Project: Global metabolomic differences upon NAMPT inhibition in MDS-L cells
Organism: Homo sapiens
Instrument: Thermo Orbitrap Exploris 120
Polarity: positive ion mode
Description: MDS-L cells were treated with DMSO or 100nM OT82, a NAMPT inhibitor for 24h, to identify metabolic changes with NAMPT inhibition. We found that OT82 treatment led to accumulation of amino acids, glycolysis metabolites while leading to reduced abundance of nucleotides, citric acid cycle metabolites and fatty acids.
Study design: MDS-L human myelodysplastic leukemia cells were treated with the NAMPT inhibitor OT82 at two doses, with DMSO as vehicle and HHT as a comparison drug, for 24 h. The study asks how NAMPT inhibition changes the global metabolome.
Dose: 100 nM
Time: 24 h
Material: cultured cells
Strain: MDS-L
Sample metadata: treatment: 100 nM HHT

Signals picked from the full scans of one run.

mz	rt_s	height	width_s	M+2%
848.484	45	7.9e4	4	-
788.482	45	6.1e4	3	-
858.420	45	6.0e4	3	-
720.570	45	5.1e4	3	-
926.428	46	6.2e4	4	-
185.115	46	5.0e4	5	-
614.603	46	4.4e4	2	-
782.443	46	2.5e5	4	-
113.071	46	8.6e4	4	-
550.656	46	6.4e4	5	-
926.381	46	6.2e4	4	-
191.040	46	5.9e4	4	-
666.574	46	4.8e4	1	-
276.789	46	6.6e4	4	-
768.479	46	4.2e4	2	-
454.754	46	4.1e4	2	-
96.045	46	4.0e4	2	-
290.803	47	6.8e4	5	-
348.761	47	4.7e4	2	-
142.026	47	3.9e4	1	-
596.695	47	3.4e4	1	-
324.735	47	7.0e4	3	-
478.780	47	6.4e4	2	-
344.852	47	3.9e4	1	-
101.060	47	3.6e4	4	-
350.758	47	3.6e4	1	-
640.724	47	7.4e4	1	-
192.024	47	7.0e4	3	-
110.060	47	5.0e4	60	-
722.661	47	4.7e4	1	-
524.807	47	1.8e5	1	-
560.783	47	8.3e4	2	-
702.724	47	7.8e4	1	-
724.707	47	7.2e4	1	-
642.721	47	6.5e4	2	-
442.821	47	4.3e4	1	-
173.021	47	3.4e4	2	-
502.825	48	4.5e5	2	-
622.784	48	2.7e5	2	-
398.840	48	1.6e5	2	-
742.743	48	1.2e5	2	-
644.766	48	1.1e5	1	-
323.012	48	7.1e4	2	-
192.159	48	7.0e4	2	-
518.799	48	5.4e4	2	-
384.870	48	4.9e4	1	-
764.725	48	4.7e4	1	-
534.762	48	3.1e4	5	-
480.843	48	3.3e5	2	-
360.884	48	3.0e5	2	-
600.802	48	2.6e5	2	-
352.055	48	2.3e5	1	-
171.149	48	2.2e5	67	-
458.861	48	1.6e5	2	-
338.902	48	1.0e5	1	-
720.761	48	8.1e4	2	-
450.032	48	7.8e4	1	-
307.083	48	7.7e4	2	-
578.820	48	7.7e4	1	-
374.037	48	7.6e4	2	-
472.014	48	5.5e4	1	-
496.817	48	4.8e4	2	-
616.776	48	4.6e4	1	-
698.779	48	4.5e4	1	-
818.738	48	4.0e4	1	-
512.780	48	4.0e4	3	-
676.797	48	4.0e4	1	-
256.899	48	3.4e4	1	-
490.798	48	3.2e4	4	-
139.054	48	7.8e4	4	-
370.839	48	6.9e4	2	-
272.862	48	6.3e4	6	-
82.020	48	4.6e4	3	-
293.907	48	4.3e4	9	-
313.889	48	4.0e4	4	-
152.071	48	3.8e4	4	-
79.005	48	3.5e4	2	-
154.086	48	3.5e4	4	-
348.857	48	3.0e4	2	-
182.081	49	2.5e5	1	-
148.043	49	1.6e5	1	-
150.058	49	1.5e5	1	-
139.050	49	8.8e4	1	-
220.118	49	8.5e4	1	-
176.055	49	6.7e4	1	-
392.821	49	6.5e4	4	-
167.079	49	6.2e4	1	-
166.053	49	5.3e4	2	-
198.037	49	5.1e4	1	-
79.013	49	4.3e4	2	-
99.989	49	3.6e4	1	-
79.031	49	3.5e4	2	-
79.032	49	3.1e4	2	-
215.016	49	3.1e4	1	-
204.918	49	2.9e4	5	-
251.889	49	1.1e5	5	-
330.821	49	8.0e4	4	-
270.818	49	4.6e4	6	-
220.019	49	4.6e4	1	-
79.004	49	4.0e4	1	-
